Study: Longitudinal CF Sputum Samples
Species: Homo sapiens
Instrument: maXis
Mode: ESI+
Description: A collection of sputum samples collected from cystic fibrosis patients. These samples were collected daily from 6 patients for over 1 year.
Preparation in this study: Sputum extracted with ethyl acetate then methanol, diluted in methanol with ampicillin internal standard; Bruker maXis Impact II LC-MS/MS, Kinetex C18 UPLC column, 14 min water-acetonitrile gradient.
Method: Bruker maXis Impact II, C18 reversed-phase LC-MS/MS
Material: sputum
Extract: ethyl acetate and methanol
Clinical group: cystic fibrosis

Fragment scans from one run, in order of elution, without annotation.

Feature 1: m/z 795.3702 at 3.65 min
m/z | Relative
169.096 | 48
215.136 | 41
216.099 | 33
263.142 | 23
300.134 | 44
384.183 | 52
399.221 | 23
435.205 | 29
463.200 | 36
471.258 | 26
498.203 | 21
515.230 | 40
580.277 | 100
581.281 | 46
660.280 | 31
678.289 | 44
793.455 | 21
795.368 | 27

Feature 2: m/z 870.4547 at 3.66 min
m/z | Relative
213.086 | 8
287.137 | 7
398.167 | 39
399.166 | 8
414.238 | 8
497.234 | 16
610.317 | 8
611.308 | 7
622.286 | 14
623.280 | 7
628.330 | 100
629.334 | 29
640.295 | 26
641.304 | 10
721.354 | 12
739.364 | 28
740.362 | 12
870.457 | 83

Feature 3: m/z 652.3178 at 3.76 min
m/z | Relative
145.062 | 22
202.082 | 29
215.136 | 19
285.119 | 38
303.129 | 55
386.164 | 49
428.246 | 20
517.213 | 19
629.330 | 100
629.831 | 62
630.332 | 37
640.980 | 18
646.314 | 41
646.641 | 56
646.979 | 24
647.315 | 30
650.378 | 27
652.315 | 74

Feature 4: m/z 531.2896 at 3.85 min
m/z | Relative
86.097 | 11
120.081 | 28
159.090 | 8
173.128 | 6
187.143 | 14
189.084 | 5
201.122 | 10
205.094 | 5
215.139 | 100
216.140 | 13
217.081 | 22
229.116 | 7
263.137 | 5
300.158 | 8
362.210 | 13
410.222 | 6
424.730 | 5
472.745 | 7

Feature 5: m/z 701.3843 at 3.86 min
m/z | Relative
120.082 | 14
136.079 | 14
201.122 | 11
215.139 | 27
243.169 | 12
271.140 | 16
276.136 | 16
342.198 | 11
359.166 | 16
377.178 | 18
384.226 | 13
401.202 | 11
472.256 | 37
490.266 | 34
698.297 | 12
699.386 | 14
699.450 | 12
701.387 | 100

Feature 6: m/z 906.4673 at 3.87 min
m/z | Relative
215.139 | 2
230.081 | 2
343.162 | 4
357.168 | 1
471.256 | 2
490.224 | 2
619.286 | 2
626.346 | 1
629.348 | 1
677.393 | 4
678.403 | 2
734.366 | 2
793.393 | 4
902.504 | 5
903.526 | 5
904.421 | 2
904.520 | 3
906.465 | 100

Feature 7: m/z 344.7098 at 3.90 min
m/z | Relative
103.053 | 9
120.080 | 62
127.085 | 9
130.067 | 13
155.083 | 12
166.083 | 11
169.106 | 31
186.133 | 16
188.067 | 13
197.104 | 52
214.127 | 19
215.078 | 16
215.138 | 39
282.192 | 20
299.217 | 100
300.227 | 18
326.225 | 23
327.211 | 63

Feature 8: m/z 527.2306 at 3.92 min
m/z | Relative
104.053 | 25
120.080 | 100
129.101 | 37
157.133 | 18
166.088 | 25
185.126 | 25
185.161 | 25
187.147 | 22
188.070 | 20
201.121 | 50
215.138 | 22
217.078 | 27
221.093 | 21
229.153 | 39
235.107 | 32
258.111 | 21
313.154 | 19
447.214 | 19

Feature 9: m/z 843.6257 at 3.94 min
m/z | Relative
215.135 | 4
229.153 | 10
267.133 | 4
388.096 | 4
415.247 | 3
474.195 | 3
501.178 | 8
572.220 | 13
573.228 | 3
643.252 | 11
756.339 | 3
762.853 | 2
774.335 | 3
840.408 | 3
840.468 | 3
840.950 | 2
841.445 | 6
843.627 | 100

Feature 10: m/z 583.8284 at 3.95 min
m/z | Relative
183.074 | 38
189.121 | 70
200.102 | 70
212.103 | 39
229.152 | 33
299.171 | 30
300.158 | 42
317.178 | 48
325.150 | 28
325.186 | 57
413.213 | 77
414.212 | 28
453.242 | 58
498.300 | 33
524.282 | 31
525.289 | 35
526.297 | 100
527.298 | 29

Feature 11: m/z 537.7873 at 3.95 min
m/z | Relative
120.080 | 7
129.102 | 9
147.112 | 10
201.122 | 100
202.126 | 19
229.117 | 34
243.132 | 5
260.198 | 6
263.141 | 7
274.100 | 6
277.155 | 4
286.140 | 4
330.166 | 10
331.238 | 11
423.730 | 7
480.274 | 5
528.782 | 5
529.283 | 6

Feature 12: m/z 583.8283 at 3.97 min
m/z | Relative
129.102 | 31
183.076 | 31
189.124 | 89
200.100 | 36
229.154 | 100
317.182 | 36
324.144 | 45
325.146 | 33
342.216 | 24
413.217 | 39
438.232 | 24
453.241 | 52
524.286 | 29
525.288 | 40
526.296 | 72
581.331 | 28
581.664 | 35
581.996 | 47

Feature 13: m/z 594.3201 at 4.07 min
m/z | Relative
86.097 | 10
120.079 | 13
129.103 | 15
132.107 | 13
136.075 | 12
159.091 | 20
185.165 | 11
205.094 | 16
217.096 | 11
226.119 | 12
229.153 | 23
261.166 | 10
263.143 | 13
385.219 | 11
590.997 | 11
591.376 | 10
591.668 | 13
594.321 | 100

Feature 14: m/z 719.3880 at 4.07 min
m/z | Relative
169.097 | 12
215.141 | 7
229.155 | 5
263.138 | 30
279.130 | 6
286.177 | 100
287.177 | 17
343.162 | 27
344.161 | 6
387.222 | 8
428.250 | 12
456.245 | 40
457.246 | 12
576.805 | 7
577.306 | 8
607.357 | 15
710.889 | 5
719.385 | 37

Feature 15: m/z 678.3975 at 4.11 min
m/z | Relative
86.097 | 12
120.079 | 18
129.103 | 10
130.064 | 14
199.179 | 24
215.140 | 16
229.157 | 14
246.177 | 21
263.138 | 19
284.198 | 11
669.705 | 12
669.912 | 11
674.903 | 10
675.300 | 25
675.422 | 11
675.492 | 12
676.428 | 14
678.400 | 100

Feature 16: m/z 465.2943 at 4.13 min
m/z | Relative
84.083 | 41
86.098 | 49
118.088 | 21
120.079 | 53
129.101 | 42
159.093 | 18
197.166 | 24
212.102 | 100
261.157 | 31
266.145 | 42
274.122 | 36
279.170 | 21
311.173 | 37
371.242 | 24
389.254 | 43
390.252 | 19
428.253 | 21
441.248 | 24

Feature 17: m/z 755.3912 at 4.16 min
m/z | Relative
129.104 | 9
159.088 | 5
201.121 | 7
229.119 | 5
229.155 | 17
300.155 | 8
443.246 | 5
460.216 | 5
482.288 | 6
528.263 | 14
556.332 | 9
607.802 | 7
665.358 | 5
697.895 | 6
744.730 | 5
753.396 | 16
753.751 | 7
755.388 | 100

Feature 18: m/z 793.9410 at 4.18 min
m/z | Relative
229.149 | 14
243.132 | 23
272.166 | 8
417.224 | 9
529.308 | 7
632.807 | 8
658.340 | 9
659.349 | 13
660.375 | 7
789.434 | 10
790.358 | 8
790.444 | 36
791.345 | 13
791.444 | 27
791.497 | 7
792.156 | 8
792.398 | 22
793.945 | 100

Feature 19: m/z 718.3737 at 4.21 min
m/z | Relative
200.139 | 28
215.140 | 12
228.129 | 11
229.152 | 20
263.139 | 100
264.141 | 21
323.170 | 11
329.179 | 12
359.176 | 10
443.210 | 10
472.248 | 11
490.261 | 12
556.307 | 9
585.303 | 14
715.389 | 12
716.309 | 12
716.400 | 12
718.365 | 13

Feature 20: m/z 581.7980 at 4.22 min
m/z | Relative
86.098 | 22
129.103 | 14
132.079 | 20
166.084 | 15
171.112 | 25
219.149 | 47
229.153 | 43
237.127 | 28
246.122 | 76
247.143 | 100
274.116 | 56
275.122 | 21
336.192 | 16
346.214 | 51
347.221 | 32
403.164 | 14
417.253 | 23
581.797 | 22

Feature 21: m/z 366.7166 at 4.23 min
m/z | Relative
86.095 | 26
118.084 | 14
120.080 | 100
143.117 | 63
144.121 | 12
157.097 | 33
167.084 | 27
171.112 | 40
173.125 | 17
185.093 | 43
202.119 | 13
217.132 | 22
219.147 | 19
245.126 | 32
280.168 | 15
314.148 | 47
318.177 | 16
332.155 | 13

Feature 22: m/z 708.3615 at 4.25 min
m/z | Relative
86.095 | 14
159.092 | 17
167.081 | 36
201.120 | 27
231.169 | 40
280.166 | 22
298.173 | 16
326.179 | 14
415.254 | 100
416.258 | 24
430.156 | 33
463.251 | 21
542.293 | 18
562.323 | 59
563.327 | 29
624.794 | 15
640.819 | 20
705.373 | 26

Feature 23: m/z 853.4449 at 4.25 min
m/z | Relative
216.101 | 53
315.169 | 28
449.244 | 15
547.284 | 29
612.286 | 16
699.260 | 17
781.747 | 14
800.402 | 14
805.461 | 15
808.003 | 25
849.438 | 14
849.483 | 17
849.940 | 25
850.434 | 37
851.386 | 33
851.460 | 18
851.628 | 25
853.448 | 100

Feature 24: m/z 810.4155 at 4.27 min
m/z | Relative
215.141 | 23
231.170 | 14
333.163 | 8
415.257 | 65
416.258 | 20
417.253 | 9
562.326 | 15
563.319 | 18
593.263 | 9
645.331 | 8
685.828 | 11
694.832 | 8
742.372 | 18
742.881 | 13
751.374 | 17
751.873 | 12
808.441 | 15
810.418 | 100

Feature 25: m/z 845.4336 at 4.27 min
m/z | Relative
120.081 | 7
276.139 | 8
319.178 | 6
415.257 | 35
416.263 | 11
562.318 | 9
615.283 | 8
638.311 | 5
777.884 | 8
786.887 | 10
787.893 | 6
842.461 | 11
842.945 | 14
843.121 | 19
843.384 | 39
843.626 | 38
843.880 | 44
845.431 | 100

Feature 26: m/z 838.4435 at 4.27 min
m/z | Relative
120.081 | 5
130.108 | 5
159.088 | 6
199.069 | 4
229.158 | 7
256.126 | 5
279.170 | 7
336.158 | 5
440.216 | 5
445.194 | 7
525.703 | 5
553.286 | 5
577.316 | 6
648.360 | 4
712.280 | 5
764.724 | 4
769.004 | 4
838.444 | 100

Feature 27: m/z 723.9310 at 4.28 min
m/z | Relative
229.155 | 100
263.138 | 14
288.152 | 12
300.183 | 14
316.150 | 91
317.151 | 18
401.237 | 21
425.782 | 19
426.274 | 12
427.258 | 13
429.235 | 75
430.236 | 15
509.816 | 58
510.323 | 27
721.381 | 18
722.341 | 15
722.403 | 14
723.928 | 47

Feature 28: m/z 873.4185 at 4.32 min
m/z | Relative
86.097 | 5
159.091 | 5
388.097 | 36
389.101 | 5
473.185 | 16
483.166 | 5
501.181 | 70
502.182 | 16
554.207 | 6
572.217 | 100
573.223 | 24
574.231 | 8
643.257 | 93
644.257 | 35
645.263 | 8
756.338 | 24
757.348 | 12
758.336 | 5

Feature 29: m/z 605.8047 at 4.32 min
m/z | Relative
86.095 | 17
120.080 | 100
159.093 | 30
166.087 | 44
199.182 | 17
201.123 | 15
227.099 | 16
229.156 | 44
250.121 | 13
263.139 | 33
286.142 | 13
313.152 | 30
314.155 | 16
327.200 | 16
392.153 | 15
428.286 | 28
459.217 | 25
592.352 | 14

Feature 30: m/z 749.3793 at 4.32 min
m/z | Relative
120.082 | 17
136.074 | 33
159.092 | 18
185.092 | 16
215.137 | 17
229.155 | 78
263.141 | 33
315.170 | 18
348.155 | 21
428.243 | 16
446.264 | 19
458.271 | 17
486.247 | 18
615.346 | 19
745.426 | 96
746.423 | 66
747.420 | 25
749.374 | 100

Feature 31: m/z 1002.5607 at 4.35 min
m/z | Relative
300.169 | 14
373.184 | 29
458.249 | 12
486.263 | 17
517.294 | 21
543.291 | 15
669.346 | 15
688.342 | 19
754.416 | 13
782.423 | 100
783.418 | 23
784.431 | 12
800.426 | 43
816.463 | 17
913.513 | 44
914.510 | 14
915.517 | 13
1002.558 | 73

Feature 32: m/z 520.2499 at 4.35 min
m/z | Relative
115.086 | 10
120.080 | 40
129.103 | 16
132.080 | 12
143.119 | 9
166.087 | 10
200.139 | 9
203.139 | 9
215.132 | 9
217.133 | 13
237.122 | 18
245.183 | 15
249.154 | 13
258.116 | 12
263.138 | 100
264.141 | 13
277.157 | 9
302.153 | 12

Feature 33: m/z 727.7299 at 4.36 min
m/z | Relative
86.095 | 6
187.143 | 100
188.144 | 13
215.139 | 48
229.156 | 12
243.141 | 7
274.109 | 8
330.161 | 7
356.209 | 6
409.233 | 7
485.260 | 12
495.251 | 6
502.268 | 11
528.337 | 6
610.834 | 6
656.345 | 6
726.074 | 8
727.723 | 20

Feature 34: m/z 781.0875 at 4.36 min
m/z | Relative
200.139 | 100
201.142 | 11
226.113 | 9
228.131 | 58
297.158 | 9
342.205 | 14
407.267 | 10
705.042 | 90
705.378 | 75
705.713 | 71
706.040 | 26
706.375 | 32
777.456 | 11
778.450 | 12
778.904 | 9
778.936 | 11
779.422 | 9
781.095 | 30

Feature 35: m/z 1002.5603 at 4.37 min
m/z | Relative
315.166 | 13
373.181 | 17
428.248 | 13
486.274 | 23
517.293 | 18
525.289 | 11
543.293 | 19
630.385 | 21
669.334 | 13
687.348 | 26
688.350 | 17
782.413 | 66
783.428 | 27
800.425 | 44
801.433 | 16
913.509 | 36
914.511 | 24
1002.557 | 100

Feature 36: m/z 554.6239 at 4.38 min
m/z | Relative
120.080 | 44
165.101 | 25
166.088 | 10
166.105 | 8
202.080 | 21
229.151 | 11
230.074 | 37
231.082 | 7
248.139 | 9
259.109 | 17
276.134 | 100
277.135 | 25
279.167 | 22
281.109 | 10
298.147 | 10
343.160 | 10
389.215 | 20
517.305 | 12

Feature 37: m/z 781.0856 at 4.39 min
m/z | Relative
200.139 | 38
201.128 | 17
228.135 | 18
297.157 | 10
342.200 | 10
407.261 | 13
453.253 | 12
519.245 | 21
520.250 | 11
521.827 | 12
705.041 | 45
705.380 | 100
705.716 | 58
706.039 | 18
778.376 | 17
778.438 | 16
779.381 | 23
781.083 | 24

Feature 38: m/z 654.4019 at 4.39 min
m/z | Relative
84.083 | 16
86.097 | 10
118.084 | 10
146.117 | 10
200.136 | 14
203.113 | 11
228.133 | 10
229.117 | 66
263.134 | 17
342.202 | 100
343.207 | 14
413.239 | 10
434.267 | 15
440.284 | 14
441.272 | 36
454.736 | 10
548.791 | 13
570.356 | 13

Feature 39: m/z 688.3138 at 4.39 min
m/z | Relative
104.052 | 16
120.079 | 14
136.080 | 15
159.091 | 100
211.145 | 14
240.096 | 37
241.104 | 11
263.138 | 11
277.118 | 11
301.154 | 19
318.126 | 18
318.179 | 35
319.185 | 17
371.138 | 23
372.136 | 14
529.216 | 24
530.232 | 18
557.217 | 28

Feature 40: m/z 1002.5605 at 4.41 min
m/z | Relative
373.186 | 39
428.251 | 11
486.267 | 26
487.277 | 10
517.297 | 21
600.314 | 17
630.379 | 19
669.331 | 28
687.345 | 30
782.420 | 55
783.415 | 27
800.428 | 38
801.432 | 15
816.459 | 15
895.500 | 12
913.511 | 29
914.518 | 17
1002.559 | 100

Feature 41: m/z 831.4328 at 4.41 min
m/z | Relative
229.156 | 5
356.234 | 5
470.198 | 4
487.233 | 12
583.289 | 11
584.298 | 8
584.835 | 6
600.319 | 26
601.312 | 14
602.334 | 5
749.436 | 5
824.102 | 4
828.464 | 11
828.939 | 8
829.357 | 5
829.472 | 9
829.874 | 6
831.435 | 100

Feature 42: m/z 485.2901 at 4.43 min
m/z | Relative
118.084 | 15
120.082 | 65
121.084 | 17
129.102 | 24
169.094 | 57
169.131 | 22
197.129 | 52
199.181 | 72
227.173 | 35
229.155 | 100
244.106 | 37
245.183 | 23
316.166 | 63
317.169 | 16
365.215 | 50
392.143 | 16
430.209 | 20
431.191 | 23

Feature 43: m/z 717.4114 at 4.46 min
m/z | Relative
159.093 | 10
215.136 | 9
229.156 | 13
245.133 | 15
246.089 | 14
247.129 | 9
263.138 | 11
358.213 | 25
359.176 | 17
360.217 | 12
440.282 | 10
471.296 | 17
472.259 | 9
571.324 | 14
600.347 | 20
601.337 | 14
715.400 | 11
717.415 | 100

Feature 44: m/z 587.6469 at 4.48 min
m/z | Relative
120.080 | 42
169.098 | 22
201.125 | 28
214.116 | 68
215.140 | 35
227.173 | 28
229.155 | 23
230.075 | 50
263.138 | 40
276.135 | 35
329.145 | 100
342.207 | 26
379.193 | 35
397.207 | 30
398.238 | 23
517.325 | 24
522.304 | 39
587.649 | 71

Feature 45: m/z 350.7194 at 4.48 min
m/z | Relative
86.098 | 12
106.065 | 11
114.040 | 17
132.103 | 10
156.103 | 13
157.109 | 10
160.044 | 29
184.098 | 9
201.123 | 100
202.124 | 11
229.120 | 24
237.160 | 10
242.150 | 10
298.162 | 11
315.196 | 27
316.196 | 10
324.197 | 10
343.184 | 27

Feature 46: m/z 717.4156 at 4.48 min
m/z | Relative
229.154 | 86
243.134 | 19
246.092 | 50
263.140 | 19
359.174 | 100
360.178 | 19
427.238 | 22
440.284 | 21
458.244 | 19
471.291 | 23
472.257 | 96
473.260 | 38
543.329 | 19
554.299 | 28
571.326 | 73
572.343 | 53
600.343 | 22
717.411 | 82

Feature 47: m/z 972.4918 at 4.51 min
m/z | Relative
229.153 | 15
501.181 | 22
502.183 | 12
506.943 | 14
547.295 | 15
572.220 | 57
573.222 | 14
643.254 | 100
644.253 | 28
729.391 | 11
756.342 | 75
757.335 | 27
855.416 | 23
856.408 | 25
876.459 | 14
969.585 | 12
970.492 | 9
970.578 | 16

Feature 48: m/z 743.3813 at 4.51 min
m/z | Relative
215.139 | 100
229.117 | 12
246.088 | 16
364.154 | 12
397.283 | 12
429.271 | 14
477.224 | 15
564.311 | 13
576.295 | 17
652.720 | 12
658.324 | 11
739.755 | 11
739.882 | 11
740.411 | 12
741.392 | 12
741.425 | 12
741.878 | 17
743.379 | 63

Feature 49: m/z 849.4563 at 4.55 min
m/z | Relative
86.094 | 10
267.135 | 12
364.147 | 9
429.266 | 9
574.288 | 39
575.288 | 16
677.864 | 10
688.377 | 9
757.437 | 9
784.944 | 12
815.456 | 10
846.436 | 14
846.475 | 11
846.944 | 17
847.458 | 11
847.498 | 9
847.953 | 10
849.466 | 100

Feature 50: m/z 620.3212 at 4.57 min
m/z | Relative
120.081 | 22
207.112 | 100
208.115 | 18
214.116 | 12
229.118 | 10
235.105 | 88
236.110 | 15
302.146 | 21
329.140 | 13
334.182 | 26
342.198 | 20
387.243 | 9
503.276 | 10
503.789 | 9
563.242 | 10
564.313 | 42
565.334 | 9
620.326 | 16

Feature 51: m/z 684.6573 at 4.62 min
m/z | Relative
110.070 | 8
120.081 | 10
131.079 | 9
150.058 | 8
166.085 | 9
175.073 | 14
203.064 | 15
213.161 | 8
229.153 | 18
247.111 | 100
248.111 | 19
293.116 | 9
342.201 | 9
417.711 | 19
418.214 | 9
483.788 | 11
499.257 | 9
659.254 | 8

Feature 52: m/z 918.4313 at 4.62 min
m/z | Relative
336.160 | 12
361.181 | 11
441.220 | 16
469.194 | 65
470.194 | 19
475.229 | 28
476.224 | 13
477.215 | 11
580.802 | 11
632.256 | 100
633.273 | 17
732.415 | 11
757.377 | 14
857.491 | 12
914.519 | 13
914.941 | 15
915.460 | 12
916.502 | 12

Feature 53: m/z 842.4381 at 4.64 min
m/z | Relative
120.084 | 20
227.115 | 12
276.138 | 21
347.155 | 19
381.168 | 12
417.717 | 13
440.203 | 13
567.583 | 12
576.318 | 19
756.908 | 14
759.906 | 13
760.405 | 12
776.367 | 13
834.435 | 16
839.487 | 13
839.952 | 32
840.449 | 41
842.437 | 100

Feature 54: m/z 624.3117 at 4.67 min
m/z | Relative
86.097 | 14
120.079 | 14
173.124 | 11
185.165 | 34
187.145 | 24
215.137 | 19
247.110 | 100
248.110 | 14
344.199 | 12
357.177 | 18
380.207 | 11
478.744 | 12
514.900 | 12
529.200 | 15
554.622 | 11
576.328 | 10
622.035 | 35
624.302 | 16

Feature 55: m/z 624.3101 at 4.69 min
m/z | Relative
86.094 | 4
120.082 | 5
185.167 | 24
201.103 | 6
213.154 | 11
215.140 | 5
229.118 | 6
247.111 | 100
248.112 | 20
249.110 | 6
329.194 | 4
360.226 | 4
370.270 | 4
414.178 | 6
445.212 | 4
462.263 | 4
622.022 | 16
624.318 | 13

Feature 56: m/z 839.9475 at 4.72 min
m/z | Relative
215.139 | 20
329.181 | 23
381.180 | 36
412.215 | 32
440.210 | 62
441.209 | 22
511.292 | 32
512.292 | 24
539.280 | 99
592.814 | 19
593.806 | 18
649.863 | 23
706.385 | 21
756.898 | 29
830.432 | 24
830.944 | 70
831.431 | 19
839.943 | 100

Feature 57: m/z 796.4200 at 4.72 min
m/z | Relative
201.123 | 11
229.162 | 14
279.168 | 15
346.120 | 24
435.273 | 16
459.209 | 51
460.214 | 15
572.290 | 11
657.335 | 28
657.845 | 21
658.331 | 12
664.370 | 32
713.885 | 29
714.389 | 27
714.893 | 13
715.387 | 12
777.447 | 11
796.418 | 100

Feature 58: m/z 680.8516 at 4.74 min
m/z | Relative
115.089 | 17
132.103 | 21
166.085 | 36
203.062 | 16
215.134 | 14
226.119 | 38
279.167 | 29
339.207 | 18
403.150 | 32
487.249 | 19
488.240 | 22
498.216 | 14
504.282 | 100
505.282 | 25
516.233 | 43
567.330 | 17
598.321 | 14
629.312 | 22

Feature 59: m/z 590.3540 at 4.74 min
m/z | Relative
118.085 | 12
177.090 | 12
200.141 | 14
201.121 | 21
212.102 | 14
228.131 | 14
229.115 | 38
231.165 | 14
235.105 | 16
297.187 | 16
298.177 | 14
325.186 | 21
341.213 | 12
342.201 | 100
440.284 | 17
441.267 | 19
442.265 | 47
509.272 | 28

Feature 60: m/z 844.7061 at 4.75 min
m/z | Relative
120.083 | 9
276.119 | 15
331.144 | 8
347.157 | 13
349.150 | 13
417.725 | 13
418.213 | 8
448.221 | 16
656.847 | 8
703.873 | 14
796.893 | 10
797.391 | 18
834.426 | 10
840.435 | 11
841.412 | 100
841.911 | 68
842.412 | 82
843.130 | 20
